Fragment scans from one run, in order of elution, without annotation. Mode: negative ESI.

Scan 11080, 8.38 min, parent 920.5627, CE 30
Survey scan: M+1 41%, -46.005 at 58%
strong (>30%): 141.017
medium (5-30%): 118.838 314.891 799.963

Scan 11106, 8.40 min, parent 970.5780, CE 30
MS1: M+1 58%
strong (>30%): 141.017
weak (<5%): 192.893 305.247 731.979

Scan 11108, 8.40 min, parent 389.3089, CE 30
strong (>30%): 59.014
medium (5-30%): 73.030 87.009 342.703

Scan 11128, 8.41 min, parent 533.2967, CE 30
strong (>30%): 59.014 97.066 99.045 327.983 385.932

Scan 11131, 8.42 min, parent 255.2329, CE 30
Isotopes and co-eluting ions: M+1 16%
strong (>30%): 255.233
weak (<5%): 87.009

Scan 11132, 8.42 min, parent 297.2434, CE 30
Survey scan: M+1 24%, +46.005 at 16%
strong (>30%): 297.244
weak (<5%): 59.014

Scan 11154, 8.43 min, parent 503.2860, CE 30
strong (>30%): 59.014
medium (5-30%): 94.689 107.053 113.200 204.047 324.647

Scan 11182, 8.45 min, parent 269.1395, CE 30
strong (>30%): 72.993

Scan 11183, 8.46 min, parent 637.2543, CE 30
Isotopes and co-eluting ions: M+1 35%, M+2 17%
strong (>30%): 493.140 561.201 577.237
medium (5-30%): 209.080 217.908 260.799 372.006 578.231

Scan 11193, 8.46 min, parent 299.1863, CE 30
strong (>30%): 59.014 87.009 299.189

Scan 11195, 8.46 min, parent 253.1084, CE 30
strong (>30%): 209.155
medium (5-30%): 50.274 65.194 75.144 204.295 218.574

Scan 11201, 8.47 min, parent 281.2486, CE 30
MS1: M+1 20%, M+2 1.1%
strong (>30%): 281.249
weak (<5%): 67.380

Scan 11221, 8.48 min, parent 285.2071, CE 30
strong (>30%): 59.014 285.209
medium (5-30%): 87.009 109.975 267.197

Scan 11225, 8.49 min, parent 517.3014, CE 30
strong (>30%): 59.014 89.891 117.604 231.848
medium (5-30%): 56.574 71.586 118.827 135.546

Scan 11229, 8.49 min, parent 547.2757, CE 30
strong (>30%): 59.014 87.009 99.853 143.072 156.190 532.190 541.359

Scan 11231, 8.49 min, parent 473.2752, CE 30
strong (>30%): 59.014 473.281
medium (5-30%): 85.098 100.852 110.972

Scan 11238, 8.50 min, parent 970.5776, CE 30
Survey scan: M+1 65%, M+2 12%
strong (>30%): 141.017
medium (5-30%): 305.251
weak (<5%): 152.994 455.903 883.727

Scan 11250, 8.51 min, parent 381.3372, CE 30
strong (>30%): 381.340
medium (5-30%): 66.925 140.028 151.810 184.942 362.651

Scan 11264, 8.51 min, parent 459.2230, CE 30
strong (>30%): 59.014
medium (5-30%): 99.045 113.060 227.871

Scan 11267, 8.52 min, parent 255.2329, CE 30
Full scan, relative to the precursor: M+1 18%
strong (>30%): 255.233
medium (5-30%): 255.197
weak (<5%): 255.123 255.161 255.260 255.287 255.303

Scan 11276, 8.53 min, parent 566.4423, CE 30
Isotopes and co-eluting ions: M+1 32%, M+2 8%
strong (>30%): 99.009

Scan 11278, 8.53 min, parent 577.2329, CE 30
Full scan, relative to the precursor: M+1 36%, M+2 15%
strong (>30%): 493.140 561.204 577.234
medium (5-30%): 161.813 251.065

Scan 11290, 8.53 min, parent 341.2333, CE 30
strong (>30%): 59.014 341.229
medium (5-30%): 102.961 217.191

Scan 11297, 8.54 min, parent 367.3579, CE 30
strong (>30%): 367.359
medium (5-30%): 191.002 280.140

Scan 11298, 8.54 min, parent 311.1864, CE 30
strong (>30%): 223.207

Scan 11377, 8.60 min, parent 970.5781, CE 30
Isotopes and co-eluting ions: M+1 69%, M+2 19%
strong (>30%): 141.017
medium (5-30%): 246.319 618.619

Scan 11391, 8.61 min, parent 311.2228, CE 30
strong (>30%): 311.222
medium (5-30%): 223.209

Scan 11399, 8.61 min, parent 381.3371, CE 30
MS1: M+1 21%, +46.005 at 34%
strong (>30%): 381.339
medium (5-30%): 99.479

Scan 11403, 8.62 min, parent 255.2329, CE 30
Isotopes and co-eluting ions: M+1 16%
strong (>30%): 255.232
weak (<5%): 87.009

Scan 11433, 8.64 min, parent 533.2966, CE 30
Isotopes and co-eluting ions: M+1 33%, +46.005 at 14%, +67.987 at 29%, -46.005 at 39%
strong (>30%): 59.014 77.030 91.983 99.046 130.050 154.165 234.119

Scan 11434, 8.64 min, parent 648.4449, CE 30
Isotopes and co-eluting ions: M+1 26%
strong (>30%): 99.009
medium (5-30%): 137.124 648.440

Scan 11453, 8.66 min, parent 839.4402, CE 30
strong (>30%): 275.202 276.205 281.249 282.252 301.166 765.527
medium (5-30%): 277.217 278.221 279.233 764.523

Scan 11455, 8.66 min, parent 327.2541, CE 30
strong (>30%): 327.257
medium (5-30%): 59.014 89.101 140.002 319.050

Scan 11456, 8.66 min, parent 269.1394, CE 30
strong (>30%): 97.024

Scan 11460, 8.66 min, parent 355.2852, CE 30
strong (>30%): 59.014 109.859 223.253 297.245 355.288
medium (5-30%): 54.007 70.001

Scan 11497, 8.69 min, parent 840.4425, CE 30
strong (>30%): 275.202 276.205 281.249 282.252 301.167
medium (5-30%): 277.209 283.255 302.169 765.529 766.533

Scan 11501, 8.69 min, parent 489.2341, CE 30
strong (>30%): 59.014 67.937 87.009 314.308 465.440

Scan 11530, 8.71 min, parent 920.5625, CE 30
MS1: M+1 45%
strong (>30%): 141.017
medium (5-30%): 115.048 155.128 199.802 346.074 424.833 677.472 898.554

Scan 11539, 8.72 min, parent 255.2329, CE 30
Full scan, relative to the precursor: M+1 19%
strong (>30%): 255.232
weak (<5%): 87.009

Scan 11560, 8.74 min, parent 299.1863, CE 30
strong (>30%): 59.014 87.009 217.003 281.175 299.189
medium (5-30%): 146.891 210.796 245.752

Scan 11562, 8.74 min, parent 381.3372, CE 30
strong (>30%): 381.339
medium (5-30%): 59.014

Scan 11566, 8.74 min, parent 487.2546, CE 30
strong (>30%): 59.014 62.429 72.824 78.417 92.272 102.133 127.212

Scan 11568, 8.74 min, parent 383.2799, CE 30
strong (>30%): 93.673 114.795 383.284
medium (5-30%): 51.789 71.551 77.623 88.580 92.666 149.786

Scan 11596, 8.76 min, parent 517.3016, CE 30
strong (>30%): 59.014 97.066 113.061 165.889 171.821 213.968 250.288 324.935

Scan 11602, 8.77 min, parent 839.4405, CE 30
strong (>30%): 275.202 276.205 281.249
medium (5-30%): 168.043 282.252 301.166 506.325 764.526 765.527
weak (<5%): 253.217

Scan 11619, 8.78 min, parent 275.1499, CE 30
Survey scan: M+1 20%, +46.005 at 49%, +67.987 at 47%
strong (>30%): 59.014 87.009 143.072 162.841 275.152
medium (5-30%): 57.035

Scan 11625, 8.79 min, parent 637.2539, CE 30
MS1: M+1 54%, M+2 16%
strong (>30%): 493.139 561.202 577.230
medium (5-30%): 100.913 174.972 216.134 538.464 578.242

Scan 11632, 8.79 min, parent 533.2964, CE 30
strong (>30%): 59.014 76.978 97.066 102.116 215.090 389.081

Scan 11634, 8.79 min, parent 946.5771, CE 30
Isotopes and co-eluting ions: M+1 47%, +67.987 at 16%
strong (>30%): 141.017
medium (5-30%): 108.703 146.735 186.462 187.734 440.541 819.384

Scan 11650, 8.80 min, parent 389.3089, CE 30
strong (>30%): 59.014
medium (5-30%): 87.009 108.084 199.117

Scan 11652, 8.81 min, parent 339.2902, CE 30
strong (>30%): 339.291
medium (5-30%): 61.962

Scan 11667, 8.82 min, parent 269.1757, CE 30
strong (>30%): 55.044 269.177

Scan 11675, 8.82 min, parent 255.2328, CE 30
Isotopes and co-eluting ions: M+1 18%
strong (>30%): 255.233
weak (<5%): 87.009

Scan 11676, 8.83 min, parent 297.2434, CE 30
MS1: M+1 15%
strong (>30%): 297.244
weak (<5%): 159.132

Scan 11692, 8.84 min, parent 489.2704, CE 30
strong (>30%): 54.694 59.014 130.718 219.436

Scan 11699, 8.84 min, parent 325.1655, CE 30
strong (>30%): 115.075

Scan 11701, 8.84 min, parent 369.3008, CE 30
strong (>30%): 59.014 369.298
medium (5-30%): 125.496 128.307

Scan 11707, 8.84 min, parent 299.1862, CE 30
strong (>30%): 59.014 87.009 299.189
medium (5-30%): 76.111

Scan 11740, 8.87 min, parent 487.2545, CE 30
strong (>30%): 59.014
medium (5-30%): 78.407 100.084 122.370 165.900

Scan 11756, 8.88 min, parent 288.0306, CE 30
strong (>30%): 59.014
medium (5-30%): 203.973 227.974
weak (<5%): 185.963 228.982

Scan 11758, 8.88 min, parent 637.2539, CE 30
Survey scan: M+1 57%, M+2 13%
strong (>30%): 493.139 561.203 577.236
medium (5-30%): 138.130 417.204 458.169

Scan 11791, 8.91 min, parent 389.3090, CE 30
strong (>30%): 59.014
medium (5-30%): 73.172 87.009 138.139
weak (<5%): 51.633 63.224 69.479 70.552 78.202 78.208

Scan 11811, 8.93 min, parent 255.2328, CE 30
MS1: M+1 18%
strong (>30%): 255.232
weak (<5%): 87.009

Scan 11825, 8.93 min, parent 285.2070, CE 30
strong (>30%): 59.014 87.009 285.205

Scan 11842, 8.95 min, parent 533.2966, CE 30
strong (>30%): 59.014 87.009 99.045 113.061 171.165 320.330 331.930 488.218 490.013 519.167

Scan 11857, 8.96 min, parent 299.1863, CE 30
strong (>30%): 59.014 87.009 299.189

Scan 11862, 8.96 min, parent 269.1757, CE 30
strong (>30%): 87.009 269.177

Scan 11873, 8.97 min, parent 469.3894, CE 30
strong (>30%): 59.014 69.937 72.434 94.505 152.083 162.279

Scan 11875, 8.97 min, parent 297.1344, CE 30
strong (>30%): 59.014

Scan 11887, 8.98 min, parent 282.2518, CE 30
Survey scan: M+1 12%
strong (>30%): 282.252
medium (5-30%): 94.105 183.410

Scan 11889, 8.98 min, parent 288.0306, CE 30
strong (>30%): 59.014
medium (5-30%): 203.973 227.973 228.981
weak (<5%): 185.964

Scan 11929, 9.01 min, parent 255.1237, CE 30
strong (>30%): 173.046 255.125

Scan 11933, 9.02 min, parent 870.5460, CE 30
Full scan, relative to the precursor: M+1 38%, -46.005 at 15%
strong (>30%): 141.017
medium (5-30%): 101.086 105.871 300.814 592.756 639.397

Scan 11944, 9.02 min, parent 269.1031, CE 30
strong (>30%): 200.011

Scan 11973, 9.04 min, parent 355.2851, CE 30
strong (>30%): 59.014 113.061 175.856 178.827 226.273 355.288

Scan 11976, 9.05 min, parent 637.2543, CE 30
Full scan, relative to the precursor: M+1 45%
strong (>30%): 493.143 561.206 577.235
medium (5-30%): 125.944 258.933

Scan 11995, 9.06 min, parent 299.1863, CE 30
strong (>30%): 59.014 87.009 112.029 217.004 295.732 299.189

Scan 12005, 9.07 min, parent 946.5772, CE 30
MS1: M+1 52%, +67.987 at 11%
strong (>30%): 141.017
medium (5-30%): 160.006 193.162 532.986 604.592 850.175 854.143

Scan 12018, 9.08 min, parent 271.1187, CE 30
strong (>30%): 59.014 87.009 271.121
medium (5-30%): 78.876 111.045 183.103 213.151 236.993 253.179

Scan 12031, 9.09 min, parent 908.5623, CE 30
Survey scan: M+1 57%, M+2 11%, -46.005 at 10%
strong (>30%): 141.017
weak (<5%): 113.572 121.932 166.300 540.525

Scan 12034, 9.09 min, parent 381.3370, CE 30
strong (>30%): 381.333
medium (5-30%): 71.447

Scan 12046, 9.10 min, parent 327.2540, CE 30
strong (>30%): 59.014 327.255

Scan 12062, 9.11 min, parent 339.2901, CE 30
strong (>30%): 339.290
medium (5-30%): 70.930

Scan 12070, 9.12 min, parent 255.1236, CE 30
strong (>30%): 255.232
medium (5-30%): 255.197
weak (<5%): 255.123 255.162 255.259

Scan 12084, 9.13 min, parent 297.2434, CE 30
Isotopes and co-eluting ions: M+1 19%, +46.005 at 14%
strong (>30%): 297.244
weak (<5%): 57.035

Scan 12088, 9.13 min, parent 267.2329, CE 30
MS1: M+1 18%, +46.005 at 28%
strong (>30%): 267.233
weak (<5%): 111.069

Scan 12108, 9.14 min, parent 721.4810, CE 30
strong (>30%): 152.036 199.196 243.213 255.233 269.249 270.251 287.201 301.218 302.217 307.945

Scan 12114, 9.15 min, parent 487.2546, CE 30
strong (>30%): 52.890 59.014 87.009 134.678 138.691 237.279

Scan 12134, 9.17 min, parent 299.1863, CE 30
strong (>30%): 59.014 87.009 217.004 299.189
medium (5-30%): 113.061 129.057 265.104

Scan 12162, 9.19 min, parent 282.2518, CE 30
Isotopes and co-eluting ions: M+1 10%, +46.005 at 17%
strong (>30%): 282.253
medium (5-30%): 57.035 86.053 127.022

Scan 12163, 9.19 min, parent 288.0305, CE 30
strong (>30%): 59.014
medium (5-30%): 185.964 203.973 227.973
weak (<5%): 228.982

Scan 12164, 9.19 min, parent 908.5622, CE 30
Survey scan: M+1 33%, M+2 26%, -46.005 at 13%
strong (>30%): 141.017
medium (5-30%): 98.109 108.942 547.225 749.497

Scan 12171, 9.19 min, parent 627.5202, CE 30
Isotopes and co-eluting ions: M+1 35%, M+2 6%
strong (>30%): 88.924 115.003 160.860 211.169 240.830 264.173 404.933 433.229 536.553 539.597

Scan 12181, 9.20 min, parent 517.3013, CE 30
strong (>30%): 55.337 59.014 107.322 107.331 113.061 476.791

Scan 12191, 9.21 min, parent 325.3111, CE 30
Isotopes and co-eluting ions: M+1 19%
strong (>30%): 325.312
weak (<5%): 91.939

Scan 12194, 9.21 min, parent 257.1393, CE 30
strong (>30%): 59.014 59.021 73.030 87.009 153.093 197.083 257.141

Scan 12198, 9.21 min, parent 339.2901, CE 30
strong (>30%): 339.291
medium (5-30%): 77.955

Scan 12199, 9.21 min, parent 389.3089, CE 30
strong (>30%): 59.014
medium (5-30%): 77.867 84.494 87.009 168.505 247.470

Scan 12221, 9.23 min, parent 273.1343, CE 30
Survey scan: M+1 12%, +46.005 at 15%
strong (>30%): 59.014 87.009 213.077 273.136
medium (5-30%): 50.002 57.034 97.066 169.088

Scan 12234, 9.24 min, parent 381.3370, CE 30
strong (>30%): 58.914 94.057 127.125 184.173 301.712

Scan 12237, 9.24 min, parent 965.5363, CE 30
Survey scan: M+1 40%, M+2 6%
strong (>30%): 883.532
medium (5-30%): 152.996 241.012 283.263 301.217 315.049 419.254 581.308 884.539
weak (<5%): 297.039

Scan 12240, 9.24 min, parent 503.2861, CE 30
strong (>30%): 59.014 87.009
medium (5-30%): 94.884 113.061 124.054

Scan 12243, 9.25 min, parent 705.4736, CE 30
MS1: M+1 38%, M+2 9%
strong (>30%): 76.038 133.755 548.965

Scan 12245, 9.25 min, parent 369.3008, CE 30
strong (>30%): 59.014 192.104 348.830 351.292 369.306

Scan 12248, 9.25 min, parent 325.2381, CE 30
strong (>30%): 325.311
weak (<5%): 325.235

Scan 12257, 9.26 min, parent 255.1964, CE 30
strong (>30%): 255.197
medium (5-30%): 87.008

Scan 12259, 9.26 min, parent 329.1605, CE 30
strong (>30%): 59.014 87.009 329.163
medium (5-30%): 99.045 143.071

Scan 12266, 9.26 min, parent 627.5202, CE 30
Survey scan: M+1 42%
strong (>30%): 157.029 194.195 341.194 390.775 396.133 468.274

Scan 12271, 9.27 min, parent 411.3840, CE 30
strong (>30%): 59.014 259.229 365.379 375.242

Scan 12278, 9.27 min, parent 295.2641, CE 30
strong (>30%): 295.265
medium (5-30%): 103.040

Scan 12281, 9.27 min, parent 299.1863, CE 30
strong (>30%): 59.014 87.009 99.970 299.188

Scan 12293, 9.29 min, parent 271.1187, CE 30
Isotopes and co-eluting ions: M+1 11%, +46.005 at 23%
strong (>30%): 57.035 271.121
medium (5-30%): 59.014 65.956 87.009 220.168 224.147

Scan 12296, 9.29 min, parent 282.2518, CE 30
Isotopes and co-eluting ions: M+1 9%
strong (>30%): 282.252
medium (5-30%): 89.908 138.046 239.167 262.930

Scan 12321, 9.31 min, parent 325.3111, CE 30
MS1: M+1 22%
strong (>30%): 325.311
weak (<5%): 325.208 325.233 325.392

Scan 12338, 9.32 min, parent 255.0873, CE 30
strong (>30%): 50.032 255.090

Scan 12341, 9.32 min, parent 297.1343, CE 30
strong (>30%): 215.092

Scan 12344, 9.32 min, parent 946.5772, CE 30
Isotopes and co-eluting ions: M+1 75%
strong (>30%): 141.017
weak (<5%): 516.765 523.784

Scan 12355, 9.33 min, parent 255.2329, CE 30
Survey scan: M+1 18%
strong (>30%): 255.232
weak (<5%): 87.009

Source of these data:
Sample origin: Caenorhabditis elegans
Acquired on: Thermo Orbitrap ID-X Tribrid
This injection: medium: NGM plates with OP50, 51 mM NaCl; genotype: wild type; method: negative mode lipidomics, C18; material: whole worms (day 1 adults); time: day 1 adult; sample source: C.Elegans tissue
Title: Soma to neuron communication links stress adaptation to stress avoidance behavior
